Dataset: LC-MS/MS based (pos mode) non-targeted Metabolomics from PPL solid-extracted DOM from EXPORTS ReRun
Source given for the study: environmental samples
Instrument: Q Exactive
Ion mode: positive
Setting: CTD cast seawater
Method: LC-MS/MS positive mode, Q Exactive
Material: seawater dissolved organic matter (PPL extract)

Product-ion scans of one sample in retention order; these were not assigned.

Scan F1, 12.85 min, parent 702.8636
> 70 % at m/z 90.977, 226.952.
30–70 % at m/z 158.964.
10–30 % at m/z 303.323.
≤ 10 % at m/z 75.948, 101.942, 119.009, 129.988, 226.977, 362.924, 371.162, 612.684.

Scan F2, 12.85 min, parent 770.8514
> 70 % at m/z 226.951.
30–70 % at m/z 90.977, 158.964, 217.852.
10–30 % at m/z 362.926.
≤ 10 % at m/z 129.988, 269.953, 294.939, 303.320.

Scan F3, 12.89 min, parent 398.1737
> 70 % at m/z 357.147.
30–70 % at m/z 218.017.
10–30 % at m/z 357.196.
≤ 10 % at m/z 74.097, 303.351, 398.170.

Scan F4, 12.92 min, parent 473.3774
> 70 % at m/z 74.097.
30–70 % at m/z 217.052.
10–30 % at m/z 357.147.
≤ 10 % at m/z 57.071, 80.948, 303.320.

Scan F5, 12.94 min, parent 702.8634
> 70 % at m/z 226.952.
30–70 % at m/z 90.977, 158.964.
≤ 10 % at m/z 80.948, 89.060, 100.011, 129.988, 166.013, 294.936, 303.336, 362.927, 371.162.

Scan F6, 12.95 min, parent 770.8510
> 70 % at m/z 226.952.
30–70 % at m/z 90.977, 158.964.
10–30 % at m/z 303.329, 362.925.
≤ 10 % at m/z 230.949, 294.939, 335.093, 388.345.

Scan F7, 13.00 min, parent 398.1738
> 70 % at m/z 357.147.
10–30 % at m/z 218.015, 218.042.
≤ 10 % at m/z 74.097, 108.138, 113.116, 174.887, 208.856, 218.207, 303.320.

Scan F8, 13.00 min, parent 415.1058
> 70 % at m/z 357.147.
10–30 % at m/z 80.949, 82.945.
≤ 10 % at m/z 52.956, 90.977, 160.203, 303.337.

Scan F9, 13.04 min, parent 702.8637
> 70 % at m/z 226.952.
30–70 % at m/z 90.977, 158.964.
≤ 10 % at m/z 89.060, 112.113, 129.987, 219.106, 291.003, 294.938, 303.310, 303.348, 362.925, 371.166, 433.836, 577.798, 577.913, 592.857, 642.076.

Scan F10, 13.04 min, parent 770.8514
> 70 % at m/z 226.951.
30–70 % at m/z 90.977, 158.964.
≤ 10 % at m/z 63.962, 80.948, 187.954, 303.335, 362.926, 371.164.

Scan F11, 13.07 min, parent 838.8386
> 70 % at m/z 226.951.
30–70 % at m/z 90.977, 158.964.
10–30 % at m/z 362.926.
≤ 10 % at m/z 74.097, 103.138, 150.080, 294.938, 297.815, 338.758.

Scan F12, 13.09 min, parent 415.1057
> 70 % at m/z 91.058, 344.977, 357.147.
30–70 % at m/z 73.047.
10–30 % at m/z 80.948, 82.945, 114.073, 218.019, 218.046.
≤ 10 % at m/z 51.903, 62.885, 67.891, 90.977, 303.330, 326.967, 367.991.

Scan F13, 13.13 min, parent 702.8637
> 70 % at m/z 226.951.
30–70 % at m/z 90.977, 158.964.
10–30 % at m/z 218.197.
≤ 10 % at m/z 89.060, 129.988, 159.929, 226.924, 265.963, 362.924, 371.161, 653.187.

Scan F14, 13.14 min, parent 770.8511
> 70 % at m/z 226.951.
30–70 % at m/z 90.977, 158.964.
10–30 % at m/z 362.926.
≤ 10 % at m/z 74.097, 129.987, 278.321, 303.320, 303.354.

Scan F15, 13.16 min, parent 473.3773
> 70 % at m/z 74.097.
10–30 % at m/z 80.949, 220.812, 357.147.
≤ 10 % at m/z 52.983, 53.975, 57.071, 72.001, 220.838, 225.149, 260.249, 279.026, 299.008, 301.830, 303.332, 355.404.

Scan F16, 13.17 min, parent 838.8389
> 70 % at m/z 226.951.
30–70 % at m/z 90.977, 158.964.
10–30 % at m/z 362.926.
≤ 10 % at m/z 68.950, 70.049, 74.097, 138.169, 391.136, 543.099.

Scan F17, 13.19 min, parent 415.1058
> 70 % at m/z 357.147.
30–70 % at m/z 80.949, 217.102.
10–30 % at m/z 82.945, 217.076, 303.336.
≤ 10 % at m/z 90.977, 122.977, 139.066.

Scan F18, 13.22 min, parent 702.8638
> 70 % at m/z 226.951.
30–70 % at m/z 90.977, 158.964.
≤ 10 % at m/z 84.893, 129.987, 155.989, 218.176, 218.202, 294.939, 326.400, 362.926, 371.161, 450.164, 531.079, 568.097.

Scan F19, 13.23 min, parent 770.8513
> 70 % at m/z 226.951.
30–70 % at m/z 90.977, 158.964.
10–30 % at m/z 362.923.
≤ 10 % at m/z 80.948, 81.102, 132.843, 240.042, 265.961, 294.941, 371.163, 412.765.

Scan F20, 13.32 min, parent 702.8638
> 70 % at m/z 90.977, 226.952.
30–70 % at m/z 158.964.
≤ 10 % at m/z 111.884, 216.233, 226.977, 232.164, 236.900, 294.937, 362.927, 371.164.

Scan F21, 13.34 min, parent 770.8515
> 70 % at m/z 226.952.
30–70 % at m/z 90.977, 158.964.
10–30 % at m/z 362.925.
≤ 10 % at m/z 148.051, 220.840, 294.938, 303.327.

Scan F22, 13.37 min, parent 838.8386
> 70 % at m/z 226.951.
30–70 % at m/z 90.977, 158.964.
10–30 % at m/z 218.003, 362.927.
≤ 10 % at m/z 167.019, 226.977, 246.768, 294.940, 300.916, 303.342, 371.162, 386.841, 603.644.

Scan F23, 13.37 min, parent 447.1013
> 70 % at m/z 311.127.
30–70 % at m/z 142.939.
10–30 % at m/z 106.951.
≤ 10 % at m/z 90.977, 144.149, 184.223, 184.889, 219.088, 352.155, 415.740.

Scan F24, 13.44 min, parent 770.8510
> 70 % at m/z 226.951.
30–70 % at m/z 90.977, 158.964.
≤ 10 % at m/z 96.093, 109.007, 117.983, 226.927, 229.256, 362.928, 371.162.

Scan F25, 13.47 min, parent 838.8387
> 70 % at m/z 226.951.
30–70 % at m/z 90.977, 158.964.
10–30 % at m/z 362.924.
≤ 10 % at m/z 74.097, 94.868, 226.927, 262.754, 294.939, 391.730, 430.911.

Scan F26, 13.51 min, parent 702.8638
> 70 % at m/z 226.951.
30–70 % at m/z 90.977, 158.964.
≤ 10 % at m/z 109.971, 115.083, 143.878, 223.957, 223.978, 226.977, 264.991, 294.941, 358.843, 362.928, 366.316, 371.163.

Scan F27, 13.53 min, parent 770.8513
> 70 % at m/z 226.952.
30–70 % at m/z 90.977, 158.964.
≤ 10 % at m/z 129.987, 303.196, 303.320, 362.926, 371.162, 712.816.

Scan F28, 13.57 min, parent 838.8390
> 70 % at m/z 226.952.
30–70 % at m/z 90.977, 158.964.
10–30 % at m/z 218.019, 362.926.
≤ 10 % at m/z 155.899, 226.927, 303.346, 430.912.

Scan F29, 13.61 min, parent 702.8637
> 70 % at m/z 226.952.
30–70 % at m/z 90.977, 158.964.
≤ 10 % at m/z 84.118, 108.958, 128.994, 223.802, 225.167, 226.977, 362.926, 371.163, 585.130, 675.272.

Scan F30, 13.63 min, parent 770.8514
> 70 % at m/z 226.951.
30–70 % at m/z 90.977, 158.964.
10–30 % at m/z 362.924.
≤ 10 % at m/z 151.862, 152.110, 226.976, 294.938, 371.163, 626.726, 707.162.

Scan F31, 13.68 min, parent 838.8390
> 70 % at m/z 226.951.
30–70 % at m/z 90.977, 158.964.
10–30 % at m/z 362.926.
≤ 10 % at m/z 74.097, 82.990, 129.988, 292.222, 411.772, 430.910.

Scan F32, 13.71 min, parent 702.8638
> 70 % at m/z 226.952.
30–70 % at m/z 90.977, 158.964.
≤ 10 % at m/z 108.901, 129.987, 133.085, 223.802, 226.977, 294.940, 303.086, 362.927, 371.162.

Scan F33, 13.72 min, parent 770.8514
> 70 % at m/z 226.952.
30–70 % at m/z 90.977, 158.964.
10–30 % at m/z 219.969.
≤ 10 % at m/z 173.128, 181.816, 243.097, 294.938, 303.330, 357.400, 362.923, 371.162.

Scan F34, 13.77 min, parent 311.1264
> 70 % at m/z 142.939.
30–70 % at m/z 217.050, 311.126.
10–30 % at m/z 303.311.
≤ 10 % at m/z 52.001, 131.156, 184.889, 214.092, 303.346.

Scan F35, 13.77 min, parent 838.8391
> 70 % at m/z 226.951.
30–70 % at m/z 90.977, 158.964.
10–30 % at m/z 362.924.
≤ 10 % at m/z 74.005, 80.948, 111.977, 129.988, 161.014, 205.158, 316.783, 353.778, 371.162, 430.917, 549.670, 569.779.

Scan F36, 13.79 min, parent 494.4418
> 70 % at m/z 74.097.
10–30 % at m/z 57.071, 358.151.
≤ 10 % at m/z 161.917, 259.075, 280.970, 457.536.

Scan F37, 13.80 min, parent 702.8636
> 70 % at m/z 226.952.
30–70 % at m/z 90.977, 158.964.
≤ 10 % at m/z 89.060, 90.954, 129.987, 223.795, 226.974, 249.096, 362.925, 371.161.

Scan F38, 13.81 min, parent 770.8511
> 70 % at m/z 226.951.
30–70 % at m/z 90.977, 158.964.
≤ 10 % at m/z 64.084, 66.066, 157.807, 303.325, 362.925, 368.110, 371.161, 486.277, 513.948, 643.237.

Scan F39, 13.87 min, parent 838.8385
> 70 % at m/z 226.951.
30–70 % at m/z 90.977, 158.964.
10–30 % at m/z 217.839, 362.925.
≤ 10 % at m/z 83.056, 85.885, 157.025, 163.856, 217.813, 226.927, 246.922, 294.938, 303.329, 312.379, 430.913.

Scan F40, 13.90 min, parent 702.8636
> 70 % at m/z 226.952.
30–70 % at m/z 90.977, 158.964.
≤ 10 % at m/z 129.987, 187.208, 226.974, 229.879, 256.030, 294.938, 362.926, 371.161, 375.393.
